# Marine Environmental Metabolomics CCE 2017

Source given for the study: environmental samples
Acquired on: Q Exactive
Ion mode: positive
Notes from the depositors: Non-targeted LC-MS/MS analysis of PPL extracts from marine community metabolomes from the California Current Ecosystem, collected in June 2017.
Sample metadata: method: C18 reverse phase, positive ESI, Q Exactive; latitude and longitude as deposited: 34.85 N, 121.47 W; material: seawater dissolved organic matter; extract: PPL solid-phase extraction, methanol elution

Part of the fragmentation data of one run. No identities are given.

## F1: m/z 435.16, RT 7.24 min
mz <- c(435.1555, 267.0584, 417.1947, 357.1695, 311.1652, 371.1863, 399.1797, 133.1014, 135.0806, 339.1593, 185.1325, 109.0652, 389.1978, 417.1509)
height <- c(10000, 1913, 1501, 1170, 1105, 1071, 1047, 1033, 989, 981, 917, 912, 911, 909)

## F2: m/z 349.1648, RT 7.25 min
mz <- c(349.1639, 285.1483, 331.1904, 303.1585, 331.1534, 271.1328, 243.1383, 257.1543, 285.1840, 289.1431, 225.1288, 229.1228, 313.1801, 313.1427)
height <- c(10000, 5000, 4656, 4517, 4517, 3298, 2893, 2710, 2478, 2349, 2198, 2194, 2190, 2186)

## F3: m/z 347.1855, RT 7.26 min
mz <- c(347.1859, 329.1749, 301.1797, 283.1692, 301.1432, 311.1639, 241.1230, 199.1120, 287.1641, 329.1378, 255.1377, 157.1014, 269.1533, 183.1168)
height <- c(10000, 6943, 4868, 4047, 2832, 2614, 2557, 2539, 2464, 2375, 2341, 2332, 2268, 2151)

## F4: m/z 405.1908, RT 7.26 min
mz <- c(405.1907, 387.1812, 341.1756, 359.1859, 281.1535, 369.1688, 327.1585, 267.1379, 345.1706, 171.1169, 109.0649, 229.1231, 107.0856, 159.1168)
height <- c(10000, 3215, 2858, 2291, 1908, 1904, 1488, 1463, 1448, 1305, 1297, 1286, 1276, 1276)

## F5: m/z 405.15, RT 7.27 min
mz <- c(405.1514, 341.1746, 387.1807, 327.1590, 359.1861, 369.1698, 145.1010, 299.1635, 345.1702, 119.0857, 281.1537, 323.1638, 157.1015, 267.1014)
height <- c(10000, 2280, 2255, 1621, 1265, 1254, 1207, 1184, 1168, 1027, 1023, 1021, 981, 961)

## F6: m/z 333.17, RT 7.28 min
mz <- c(333.1693, 315.1588, 287.1641, 269.1535, 227.1436, 255.1382, 273.1481, 315.1956, 157.1017, 199.1118, 287.2002, 171.1169, 241.1592, 213.1639)
height <- c(10000, 6206, 4446, 4167, 2571, 2487, 2443, 2329, 2253, 2242, 2225, 2214, 2207, 2159)

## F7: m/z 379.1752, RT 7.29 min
mz <- c(379.1752, 361.1638, 315.1584, 301.1429, 255.1376, 343.1544, 333.1687, 241.1218, 273.1479, 319.1547, 259.1339, 297.1482, 269.1532, 171.1171)
height <- c(10000, 5991, 4734, 4329, 3901, 3274, 3232, 3230, 3003, 2949, 2827, 2751, 2747, 2627)

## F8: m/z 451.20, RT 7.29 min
mz <- c(451.1974, 433.1799, 313.1427, 373.1651, 419.1704, 285.1487, 107.0856, 167.0703, 401.1608, 447.3474, 199.1120, 173.0966, 187.1113, 159.0804)
height <- c(10000, 2379, 2015, 1638, 1603, 1554, 1539, 1512, 1396, 1375, 1356, 1340, 1340, 1339)

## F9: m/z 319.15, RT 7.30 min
mz <- c(319.1534, 301.1431, 273.1486, 301.1792, 171.1169, 255.1379, 259.1343, 213.1277, 227.1435, 273.1821, 185.1320, 157.1014, 199.1118, 255.1754)
height <- c(10000, 4062, 3958, 3699, 3640, 3367, 2520, 2397, 2379, 2256, 2244, 2133, 2010, 1929)

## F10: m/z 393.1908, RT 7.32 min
mz <- c(393.1914, 375.1807, 329.1748, 269.1536, 315.1588, 213.1278, 357.1697, 347.1861, 171.1180, 255.1378, 287.1631, 311.1641, 159.1173, 297.1482)
height <- c(10000, 4602, 4061, 3215, 2651, 2376, 2353, 2312, 2146, 2112, 2048, 1868, 1867, 1864)

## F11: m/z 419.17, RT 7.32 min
mz <- c(419.1677, 401.1995, 355.1916, 383.1851, 133.1019, 341.1379, 209.1332, 337.1802, 281.1534, 401.1564, 327.1590, 313.1428, 157.1013, 373.2022)
height <- c(10000, 1561, 1368, 988, 916, 821, 752, 735, 731, 693, 668, 662, 639, 634)

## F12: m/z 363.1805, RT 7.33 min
mz <- c(363.1805, 345.1702, 317.1750, 299.1636, 327.1592, 257.1532, 271.1693, 285.1479, 331.1535, 303.1589, 229.1222, 157.1009, 239.1440, 243.1389)
height <- c(10000, 6633, 5138, 4731, 4408, 3406, 3329, 3251, 2476, 2399, 2383, 2284, 2177, 2153)

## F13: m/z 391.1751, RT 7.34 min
mz <- c(149.0236, 391.1740, 211.1483, 273.1848, 347.2217, 373.1608, 167.0344, 373.2065, 213.1630, 131.0857, 327.1599, 255.1746, 285.1486, 183.1169)
height <- c(10000, 5244, 2402, 2368, 1547, 1404, 1266, 1124, 1105, 1041, 968, 957, 941, 928)

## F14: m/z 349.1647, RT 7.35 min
mz <- c(349.1642, 331.1537, 303.1586, 285.1487, 243.1377, 331.1909, 271.1324, 145.1013, 229.1233, 313.1425, 257.1536, 183.1169, 159.1174, 211.1120)
height <- c(10000, 5366, 4941, 4333, 3120, 3079, 2791, 2710, 2681, 2534, 2120, 2117, 2051, 2035)

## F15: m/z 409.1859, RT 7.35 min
mz <- c(331.1535, 345.1697, 391.1735, 285.1482, 313.1430, 373.1627, 243.1380, 348.2252, 157.1013, 239.1062, 363.1812, 253.1221, 271.1328, 229.1229)
height <- c(10000, 9445, 7992, 6929, 6731, 6200, 5616, 5409, 5365, 5344, 5321, 5257, 5166, 5163)

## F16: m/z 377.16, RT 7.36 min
mz <- c(377.1576, 359.1871, 313.1797, 341.1761, 331.1906, 331.1537, 359.1477, 299.1278, 225.1272, 211.1125, 317.1383, 345.1328, 299.1642, 157.1016)
height <- c(10000, 2549, 2349, 1602, 1548, 1456, 1425, 1366, 1340, 1321, 1267, 1219, 1209, 1160)

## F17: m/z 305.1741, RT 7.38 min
mz <- c(173.0963, 245.1537, 305.1747, 287.1642, 259.1696, 227.1433, 191.1067, 195.1015, 159.1169, 171.1173, 157.1016, 149.0964, 241.1595, 287.1283)
height <- c(10000, 2839, 2360, 1155, 909, 826, 751, 710, 618, 567, 556, 478, 443, 431)

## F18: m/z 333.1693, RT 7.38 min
mz <- c(333.1693, 315.1589, 287.1643, 269.1534, 227.1435, 241.1592, 273.1479, 171.1173, 255.1387, 241.1232, 297.1479, 107.0857, 185.1323, 157.1017)
height <- c(10000, 4941, 4653, 3157, 2595, 2424, 2296, 2280, 2023, 1938, 1794, 1692, 1685, 1665)

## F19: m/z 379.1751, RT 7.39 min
mz <- c(379.1748, 301.1433, 361.1632, 255.1382, 241.1225, 315.1585, 273.1480, 319.1545, 259.1325, 361.2053, 333.1701, 171.1174, 213.1281, 315.1959)
height <- c(10000, 4717, 4189, 3838, 3723, 3533, 3174, 3130, 2944, 2727, 2668, 2642, 2637, 2505)

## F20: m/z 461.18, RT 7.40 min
mz <- c(443.2083, 119.0856, 107.0855, 173.0964, 397.2003, 267.1376, 121.1011, 171.1167, 109.1014, 109.0650, 415.2171, 429.1528, 147.0801, 173.1326)
height <- c(10000, 9325, 9248, 9037, 8624, 8166, 7785, 7517, 7017, 6260, 4967, 4776, 4590, 4361)

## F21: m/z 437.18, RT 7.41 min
mz <- c(437.1822, 159.1173, 341.1761, 119.0856, 171.1169, 373.2030, 107.0857, 109.0652, 401.1971, 133.1013, 359.1496, 281.1533, 135.0807, 189.0915)
height <- c(10000, 1549, 1533, 1462, 1437, 1372, 1349, 1328, 1322, 1307, 1212, 1179, 1172, 1169)

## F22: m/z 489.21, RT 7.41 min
mz <- c(489.2135, 447.3474, 109.0651, 471.2493, 107.0857, 95.0857, 145.1019, 119.0860, 159.0809, 133.1009, 95.0493, 471.1930, 173.0963, 425.1982)
height <- c(10000, 1849, 1838, 1302, 988, 963, 903, 899, 873, 854, 847, 847, 790, 779)

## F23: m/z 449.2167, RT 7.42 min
mz <- c(417.1528, 431.2051, 385.2002, 107.0853, 119.0854, 413.1964, 339.1578, 199.1117, 121.1012, 353.1761, 159.0802, 173.0963, 371.1848, 133.1009)
height <- c(10000, 9870, 7800, 7790, 7296, 7259, 6958, 6755, 6667, 6407, 6141, 6069, 5835, 5819)

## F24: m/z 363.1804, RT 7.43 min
mz <- c(363.1807, 345.1701, 299.1638, 285.1483, 317.1747, 327.1591, 303.1592, 257.1537, 271.1694, 243.1380, 159.1168, 239.1445, 157.1014, 225.1283)
height <- c(10000, 5568, 4557, 3974, 3617, 3312, 3031, 2918, 2822, 2515, 2430, 2426, 2359, 2193)

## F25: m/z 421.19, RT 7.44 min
mz <- c(421.1912, 403.1711, 343.1548, 357.1684, 283.1327, 255.1391, 389.1602, 385.2021, 361.1646, 269.1533, 325.1438, 133.1010, 315.1581, 301.1431)
height <- c(10000, 2527, 2439, 1913, 1853, 1754, 1654, 1515, 1439, 1400, 1350, 1327, 1299, 1273)

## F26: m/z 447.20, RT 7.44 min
mz <- c(429.1877, 107.0856, 383.1848, 119.0858, 365.1746, 171.1174, 161.0964, 109.0650, 387.1791, 145.1011, 369.1691, 135.0806, 429.2344, 121.1018)
height <- c(10000, 9014, 8877, 8744, 8393, 8355, 7502, 7483, 4590, 4505, 4476, 4365, 4308, 4213)

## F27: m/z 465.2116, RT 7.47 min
mz <- c(447.1986, 107.0856, 109.0650, 145.1014, 119.0857, 121.1009, 133.1012, 243.1374, 369.1693, 355.1525, 387.1810, 157.1014, 95.0858, 215.1075)
height <- c(10000, 8729, 8117, 8033, 7679, 7546, 7510, 7510, 6947, 6874, 6818, 6762, 6657, 4200)

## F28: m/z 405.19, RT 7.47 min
mz <- c(405.1904, 387.1805, 341.1755, 327.1584, 345.1714, 183.1172, 285.1483, 373.1654, 369.1678, 267.1389, 119.0857, 157.1014, 299.1642, 171.1171)
height <- c(10000, 3031, 2558, 1784, 1760, 1569, 1500, 1443, 1374, 1353, 1348, 1314, 1307, 1298)

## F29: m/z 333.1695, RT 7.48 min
mz <- c(333.1695, 315.1589, 287.1639, 269.1537, 145.1013, 171.1169, 157.1013, 273.1492, 227.1430, 297.1482, 245.1542, 241.1591, 185.1332, 187.1115)
height <- c(10000, 5896, 3546, 3522, 2592, 2472, 2258, 2173, 2164, 2118, 2111, 2086, 1961, 1665)

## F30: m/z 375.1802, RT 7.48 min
mz <- c(375.1797, 329.1751, 357.1700, 311.1646, 343.1537, 269.1541, 357.2073, 183.1178, 297.1485, 315.1583, 157.1014, 255.1384, 283.1689, 339.1591)
height <- c(10000, 2500, 2422, 1969, 1383, 1364, 1309, 1294, 1263, 1233, 1179, 1160, 1158, 1067)

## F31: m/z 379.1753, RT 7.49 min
mz <- c(379.1745, 361.1617, 301.1431, 315.1584, 255.1384, 273.1485, 171.1170, 241.1221, 343.1526, 361.2053, 213.1284, 145.1014, 333.1698, 343.1917)
height <- c(10000, 4717, 3469, 3293, 3108, 2888, 2817, 2766, 2720, 2637, 2598, 2515, 2485, 2410)

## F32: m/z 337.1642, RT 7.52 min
mz <- c(337.1645, 291.1588, 319.1541, 273.1486, 259.1331, 245.1533, 217.1223, 231.1385, 171.1174, 277.1434, 301.1432, 213.1286, 185.1327, 157.1025)
height <- c(10000, 6558, 6245, 5728, 4885, 4741, 4585, 4307, 3877, 3867, 3640, 3596, 3484, 3054)

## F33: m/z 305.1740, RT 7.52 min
mz <- c(305.1743, 287.1639, 259.1699, 159.1171, 245.1534, 157.1015, 287.1267, 241.1586, 199.1486, 119.0855, 269.1541, 199.1118, 173.1328, 259.1335)
height <- c(10000, 5898, 4297, 2874, 2700, 2494, 2468, 2285, 1902, 1844, 1725, 1698, 1689, 1689)

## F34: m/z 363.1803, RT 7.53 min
mz <- c(363.1798, 345.1704, 299.1639, 317.1748, 271.1685, 257.1535, 303.1586, 327.1591, 225.1286, 145.1019, 239.1425, 285.1484, 243.1374, 171.1172)
height <- c(10000, 6509, 4400, 4109, 3265, 3254, 2654, 2566, 2553, 2487, 2433, 2410, 2317, 2133)

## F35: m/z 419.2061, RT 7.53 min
mz <- c(357.1691, 389.1591, 385.2058, 403.1703, 187.1110, 343.1550, 375.1800, 227.1067, 107.0855, 361.1638, 403.2139, 241.1227, 297.1477, 183.1173)
height <- c(10000, 9814, 9487, 9062, 8843, 7959, 7715, 7207, 6948, 6460, 6367, 6328, 6226, 6201)

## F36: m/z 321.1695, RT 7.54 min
mz <- c(321.1692, 303.1587, 257.1535, 275.1639, 285.1487, 243.1385, 215.1430, 187.1121, 261.1484, 173.1326, 157.1012, 107.0857, 159.1167, 229.1224)
height <- c(10000, 7695, 5308, 4749, 3901, 3616, 3579, 3030, 2905, 2778, 2717, 2598, 2443, 2372)

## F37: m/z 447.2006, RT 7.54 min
mz <- c(429.1891, 95.0856, 415.1727, 411.2175, 173.0958, 119.0858, 341.1758, 365.1707, 145.1019, 295.1670, 121.1011, 105.0698, 281.1532, 107.0856)
height <- c(10000, 9329, 8613, 8485, 7999, 7699, 6546, 5530, 5186, 5009, 4585, 4549, 4508, 4503)

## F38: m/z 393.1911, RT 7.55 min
mz <- c(393.1917, 375.1809, 329.1751, 357.1693, 315.1588, 213.1271, 269.1522, 343.1547, 171.1164, 157.1019, 347.1869, 287.1636, 273.1110, 357.2075)
height <- c(10000, 6008, 4350, 4005, 3638, 3573, 3554, 3478, 3423, 3342, 3214, 3098, 2860, 2823)

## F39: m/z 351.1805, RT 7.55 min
mz <- c(287.1642, 333.1699, 351.1802, 305.1748, 273.1483, 315.1584, 245.1539, 119.0856, 227.1440, 255.1389, 259.1696, 107.0857, 171.1169, 269.1539)
height <- c(10000, 9857, 7860, 5770, 5670, 5335, 5175, 4861, 4850, 4718, 4472, 4148, 3930, 3930)

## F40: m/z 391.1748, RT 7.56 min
mz <- c(149.0235, 391.1737, 373.1620, 331.1544, 285.1483, 167.0342, 373.2035, 327.1955, 345.1698, 253.1232, 313.1429, 345.2063, 225.1274, 171.1168)
height <- c(10000, 6709, 1326, 1175, 861, 848, 846, 833, 790, 787, 759, 759, 741, 731)

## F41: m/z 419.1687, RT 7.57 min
mz <- c(419.1677, 401.1964, 383.1850, 355.1902, 373.2027, 171.1170, 341.1758, 199.1116, 313.1428, 313.1801, 387.1433, 109.0648, 191.1070, 133.1013)
height <- c(10000, 1373, 1129, 1079, 1014, 937, 853, 801, 770, 747, 742, 739, 731, 724)

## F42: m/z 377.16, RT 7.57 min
mz <- c(377.1576, 359.1861, 331.1910, 313.1794, 341.1755, 299.1641, 359.1483, 229.1224, 331.1535, 285.1485, 299.1277, 271.1677, 317.1704, 313.1435)
height <- c(10000, 2583, 1572, 1523, 1521, 1509, 1313, 1206, 1173, 1158, 1110, 1080, 1077, 1073)

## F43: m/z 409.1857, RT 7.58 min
mz <- c(313.1414, 271.1324, 391.1757, 107.0857, 377.1591, 299.1273, 289.1433, 173.0962, 331.1539, 229.1229, 303.1592, 345.1708, 363.1811, 211.1125)
height <- c(10000, 9264, 8814, 8589, 8453, 8393, 8266, 8003, 7965, 7703, 7301, 7110, 7080, 7016)

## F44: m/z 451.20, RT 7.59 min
mz <- c(451.2057, 433.1858, 415.1721, 447.3471, 171.1168, 255.1368, 95.0855, 159.1167, 341.1358, 109.0648, 341.1751, 369.2071, 107.0856, 373.1626)
height <- c(10000, 2294, 2269, 2231, 1838, 1807, 1805, 1786, 1783, 1714, 1709, 1697, 1681, 1282)

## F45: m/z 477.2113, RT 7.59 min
mz <- c(477.2144, 145.1011, 107.0858, 147.1171, 459.2016, 441.1889, 121.1013, 151.0755, 353.1726, 161.0962, 215.1068, 339.1596, 159.0807, 253.1217)
height <- c(10000, 1593, 1424, 1339, 827, 813, 777, 759, 756, 750, 739, 730, 725, 713)

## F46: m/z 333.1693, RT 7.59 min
mz <- c(333.1692, 315.1586, 287.1640, 269.1539, 273.1488, 185.1324, 159.1168, 213.1283, 315.1953, 171.1166, 157.1018, 255.1386, 297.1479, 227.1434)
height <- c(10000, 5771, 4409, 2781, 2646, 1992, 1985, 1952, 1902, 1781, 1744, 1742, 1692, 1660)

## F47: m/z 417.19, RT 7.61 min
mz <- c(417.1895, 399.1803, 353.1746, 107.0856, 371.1851, 171.1168, 159.1166, 399.2220, 353.2116, 339.1590, 159.0792, 381.1683, 157.1019, 373.1597)
height <- c(10000, 1215, 983, 905, 832, 743, 684, 682, 630, 561, 549, 457, 453, 448)

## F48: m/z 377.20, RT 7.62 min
mz <- c(377.1970, 359.1869, 341.1758, 331.1909, 313.1794, 359.1477, 299.1638, 271.1342, 313.1432, 331.1534, 271.1677, 317.1387, 239.1427, 285.1486)
height <- c(10000, 5562, 5073, 4698, 4295, 4041, 3578, 3533, 3362, 3163, 3130, 3030, 2987, 2946)

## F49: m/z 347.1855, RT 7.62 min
mz <- c(347.1854, 329.1746, 283.1689, 301.1792, 311.1637, 231.1745, 269.1524, 287.1645, 157.1016, 301.1433, 241.1225, 277.1780, 329.1372, 213.1272)
height <- c(10000, 6083, 3988, 3979, 2901, 2585, 2481, 2372, 2319, 2197, 2139, 2088, 2034, 2000)

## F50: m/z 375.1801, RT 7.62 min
mz <- c(375.1796, 357.1700, 329.1747, 311.1635, 297.1484, 269.1542, 315.1590, 311.1996, 357.2076, 339.1598, 119.0858, 283.1692, 209.1329, 133.1012)
height <- c(10000, 1978, 1584, 1349, 1254, 1229, 1195, 1135, 1038, 1011, 990, 945, 933, 923)

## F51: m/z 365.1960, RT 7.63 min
mz <- c(277.1795, 347.1857, 301.1794, 231.1747, 259.1692, 329.1749, 219.1382, 283.1691, 365.1980, 125.0599, 305.1747, 287.1635, 195.1383, 319.1895)
height <- c(10000, 6533, 4414, 4358, 4336, 3562, 3433, 3132, 2893, 2598, 2428, 2262, 2164, 2075)

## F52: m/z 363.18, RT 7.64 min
mz <- c(363.1801, 345.1699, 317.1748, 299.1637, 271.1690, 327.1584, 285.1484, 257.1532, 303.1591, 171.1170, 239.1434, 267.1381, 197.1329, 243.1387)
height <- c(10000, 6459, 4669, 3961, 3683, 3389, 3157, 3118, 2707, 2608, 2478, 2359, 2242, 2169)

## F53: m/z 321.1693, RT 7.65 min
mz <- c(321.1694, 303.1586, 275.1639, 257.1544, 243.1387, 215.1430, 261.1479, 159.1171, 145.1012, 157.1016, 119.0862, 229.1585, 201.0910, 285.1487)
height <- c(10000, 7314, 4846, 4771, 4153, 3152, 2937, 2788, 2778, 2639, 2617, 2554, 2517, 2494)

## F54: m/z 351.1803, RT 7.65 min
mz <- c(351.1806, 333.1692, 287.1641, 305.1740, 273.1487, 231.1377, 315.1588, 157.1015, 245.1536, 189.1277, 185.1327, 291.1592, 227.1433, 217.1233)
height <- c(10000, 9520, 6841, 6259, 5987, 5950, 5838, 5019, 4650, 4592, 4440, 4373, 4224, 4042)

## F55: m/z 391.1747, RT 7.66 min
mz <- c(149.0235, 391.1739, 373.2043, 373.1620, 313.1428, 345.1703, 167.0338, 359.1486, 285.1487, 119.0857, 327.1952, 313.1791, 183.1173, 267.1377)
height <- c(10000, 6323, 1318, 1148, 1063, 897, 829, 721, 715, 710, 698, 697, 693, 689)

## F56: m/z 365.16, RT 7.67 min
mz <- c(365.1581, 347.1856, 301.1793, 329.1748, 287.1640, 245.1171, 145.1014, 199.1119, 319.1905, 259.1695, 287.1276, 171.1174, 347.1479, 305.1740)
height <- c(10000, 5903, 5801, 4788, 4609, 3357, 3340, 3303, 3230, 3184, 3127, 3123, 3025, 2979)

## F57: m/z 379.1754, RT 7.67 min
mz <- c(379.1741, 361.1631, 301.1433, 361.2069, 333.1703, 273.1480, 343.1545, 241.1223, 255.1375, 269.1541, 283.1332, 319.1541, 157.1017, 315.1592)
height <- c(10000, 5132, 4285, 3367, 3040, 2981, 2896, 2737, 2637, 2634, 2627, 2603, 2529, 2488)

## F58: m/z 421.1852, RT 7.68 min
mz <- c(421.1891, 403.1692, 343.1542, 389.1591, 157.1016, 283.1332, 183.1172, 343.1924, 173.0966, 119.0857, 315.1589, 297.1485, 255.1369, 133.1015)
height <- c(10000, 1650, 1442, 1279, 1197, 1119, 1094, 1071, 1037, 1033, 1032, 1030, 1013, 986)

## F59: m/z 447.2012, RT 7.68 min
mz <- c(429.1862, 369.1688, 429.2301, 383.2242, 341.1760, 415.1777, 109.0648, 159.1166, 161.0962, 119.0855, 309.1462, 323.1666, 265.1230, 209.1328)
height <- c(10000, 9270, 8433, 7912, 7769, 7600, 7482, 7445, 7145, 6998, 5103, 4930, 4401, 4397)

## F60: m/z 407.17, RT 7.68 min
mz <- c(407.1652, 389.2005, 361.2018, 343.1912, 283.1693, 329.1753, 371.1859, 133.1013, 121.1014, 325.1794, 283.1333, 301.1429, 157.1013, 375.1420)
height <- c(10000, 2500, 1746, 1432, 1414, 1306, 1296, 1292, 1284, 1282, 1271, 1235, 1207, 1191)
